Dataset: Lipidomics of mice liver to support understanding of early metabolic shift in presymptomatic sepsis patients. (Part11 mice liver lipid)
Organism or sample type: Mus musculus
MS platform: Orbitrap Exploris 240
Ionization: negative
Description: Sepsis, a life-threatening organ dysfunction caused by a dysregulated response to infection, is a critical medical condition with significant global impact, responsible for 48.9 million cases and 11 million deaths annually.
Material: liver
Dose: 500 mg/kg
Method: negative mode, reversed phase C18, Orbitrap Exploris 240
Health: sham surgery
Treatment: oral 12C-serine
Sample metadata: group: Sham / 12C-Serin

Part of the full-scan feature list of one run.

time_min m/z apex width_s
7.37 860.474 2.5e5 12
7.37 820.465 1.8e5 7
7.37 912.574 1.5e5 3
7.37 1022.422 1.4e5 7
7.37 344.135 1.1e5 3
7.37 907.432 1.0e5 12
7.38 1024.505 5.2e5 7
7.38 960.453 3.4e5 7
7.38 941.543 1.8e5 14
7.38 882.448 1.2e5 6
7.39 962.535 4.6e5 7
7.39 884.518 2.6e5 16
7.39 1086.474 1.8e5 9
7.39 1028.440 1.5e5 5
7.39 726.508 1.4e5 10
7.39 746.513 1.3e5 9
7.39 847.480 1.2e5 20
7.40 249.978 4.3e5 3
7.40 235.926 3.7e5 3
7.40 239.949 2.5e5 4
7.40 225.897 2.5e5 3
7.40 215.868 2.0e5 3
7.40 1014.482 1.1e5 7
7.41 1092.492 1.3e5 9
7.41 465.247 1.2e5 5
7.41 1040.483 1.1e5 6
7.41 947.497 9.1e4 5
7.41 1030.523 9.0e4 5
7.42 208.977 1.2e5 9
7.42 973.508 9.8e4 7
7.42 979.516 9.0e4 5
7.42 229.874 9.0e4 5
7.43 299.002 4.7e5 7
7.43 304.914 3.5e5 8
7.43 1051.523 2.2e5 8
7.43 252.997 1.8e5 8
7.43 228.960 1.6e5 8
7.43 377.272 1.5e5 50
7.43 242.943 1.2e5 6
7.43 1056.536 1.0e5 4
7.43 288.937 9.2e4 6
7.44 341.049 2.3e5 7
7.44 204.974 1.3e5 6
7.45 988.548 3.3e5 8
7.45 904.539 2.6e5 7
7.45 906.150 2.4e5 5
7.45 271.007 1.2e5 7
7.45 219.845 1.2e5 5
7.45 512.166 1.1e5 5
7.45 892.172 9.1e4 3
7.46 903.152 5.3e5 5
7.46 932.103 4.6e5 6
7.46 842.547 4.2e5 9
7.46 896.187 4.1e5 5
7.46 1050.521 3.8e5 7
7.46 924.497 3.1e5 6
7.46 986.469 2.9e5 7
7.46 953.125 1.7e5 12
7.46 869.564 1.7e5 9
7.46 853.135 1.3e5 5
7.46 1048.436 1.1e5 3
7.47 897.187 4.6e5 4
7.47 844.549 2.5e5 12
7.47 859.185 2.0e5 5
7.47 894.479 1.7e5 7
7.47 887.494 1.6e5 3
7.47 966.555 1.5e5 5
7.47 937.543 1.4e5 15
7.47 1054.454 1.1e5 4
7.47 815.505 9.2e4 4
7.49 931.149 2.6e5 7
7.49 570.466 2.3e5 5
7.49 905.542 1.5e5 7
7.49 872.486 1.2e5 5
7.49 970.493 1.1e5 7
7.50 864.575 4.3e5 8
7.50 581.498 2.9e5 7
7.50 671.100 2.7e5 8
7.50 894.159 2.7e5 8
7.50 950.495 2.2e5 10
7.50 744.209 2.0e5 5
7.50 657.066 2.0e5 8
7.50 918.204 1.2e5 3
7.50 855.134 1.1e5 5
7.50 521.083 1.0e5 5
7.51 648.482 3.6e5 5
7.51 744.227 3.0e5 5
7.51 201.071 2.4e5 15
7.51 567.088 9.2e4 5
7.52 203.074 2.9e5 12
7.52 749.581 1.7e5 8
7.53 580.495 5.9e5 8
7.53 744.052 2.9e5 7
7.53 673.098 1.6e5 8
7.54 655.067 4.2e5 5
7.54 653.088 3.9e5 7
7.54 654.089 2.7e5 7
7.54 672.100 1.8e5 7
7.54 834.566 1.1e5 7
7.55 878.216 1.4e5 3
7.55 952.492 1.2e5 11
7.56 802.686 2.6e5 10
7.56 744.562 2.0e5 11
7.56 954.125 1.5e5 11
7.56 743.542 1.4e5 10
7.56 802.407 1.4e5 8
7.57 203.087 6.0e5 14
7.57 803.641 2.1e5 5
7.58 685.151 4.2e5 9
7.58 877.124 2.1e5 7
7.58 227.495 1.5e5 13
7.59 757.190 6.5e5 7
7.59 742.538 4.5e5 8
7.59 200.643 2.0e5 10
7.59 968.176 1.8e5 4
7.59 967.173 1.7e5 9
7.61 916.539 4.0e5 12
7.61 373.045 2.0e5 5
7.61 600.098 2.0e5 7
7.61 760.190 1.9e5 9
7.61 667.215 1.6e5 6
7.61 948.500 1.5e5 24
7.61 200.894 1.2e5 9
7.62 637.149 1.2e5 8
7.63 505.051 6.5e5 7
7.63 641.106 4.3e5 6
7.63 445.085 3.3e5 10
7.63 565.281 1.3e5 12
7.63 940.540 1.1e5 10
7.64 594.123 5.2e5 9
7.64 758.191 4.7e5 7
7.64 905.113 1.3e5 7
7.64 639.127 1.2e5 6
7.64 969.170 1.0e5 11
7.65 917.543 2.5e5 13
7.65 954.509 2.0e5 17
7.65 923.497 1.7e5 7
7.65 821.551 1.5e5 20
7.65 947.496 1.0e5 6
7.66 854.522 6.6e5 14
7.66 886.520 4.7e5 12
7.66 936.539 2.4e5 17
7.66 876.574 1.4e5 7
7.67 871.184 5.0e5 8
7.67 819.550 4.8e5 22
7.67 607.328 3.6e5 10
7.67 829.193 3.0e5 8
7.67 984.527 1.4e5 7
7.68 346.018 5.8e5 14
7.68 793.169 4.7e5 7
7.68 860.519 4.0e5 10
7.68 902.113 3.9e5 8
7.68 1068.493 3.1e5 9
7.68 1130.462 1.8e5 8
7.68 1016.484 1.5e5 12
7.68 938.475 1.2e5 8
7.68 465.247 1.0e5 12
7.68 535.288 9.2e4 10
7.69 922.494 2.7e5 9
7.69 1062.476 2.4e5 16
7.69 1006.523 1.7e5 6
7.69 990.482 1.5e5 8
7.69 208.977 1.4e5 10
7.70 820.186 1.4e5 5
7.70 928.505 1.3e5 8
7.70 892.082 1.2e5 5
7.70 955.516 1.1e5 9
7.71 299.002 6.4e5 10
7.71 688.492 2.7e5 9
7.71 944.490 9.6e4 6
7.72 341.049 2.9e5 9
7.72 271.007 1.9e5 9
7.74 252.996 2.7e5 9
7.74 254.956 1.0e5 7
7.75 204.974 1.8e5 11
7.75 1094.507 1.6e5 8
7.76 207.976 3.1e5 22
7.76 820.550 2.8e5 25
7.76 228.960 2.0e5 16
7.76 1088.492 1.4e5 14
7.76 1032.534 1.1e5 20
7.76 980.523 1.1e5 14
7.76 863.093 9.1e4 8
7.78 912.537 2.0e5 11
7.78 1156.479 1.1e5 14
7.78 787.532 9.5e4 9
7.79 843.167 5.2e5 6
7.79 1026.520 3.8e5 15
7.79 942.556 1.8e5 10
7.79 862.092 1.1e5 7
7.79 990.549 9.7e4 12
7.80 818.547 5.5e5 14
7.80 964.546 3.9e5 19
7.80 869.165 2.5e5 11
7.80 845.565 2.0e5 13
7.80 1496.069 1.4e5 7
7.81 786.529 2.3e5 7
7.81 947.181 1.7e5 12
7.81 523.080 1.6e5 7
7.81 819.156 1.5e5 9
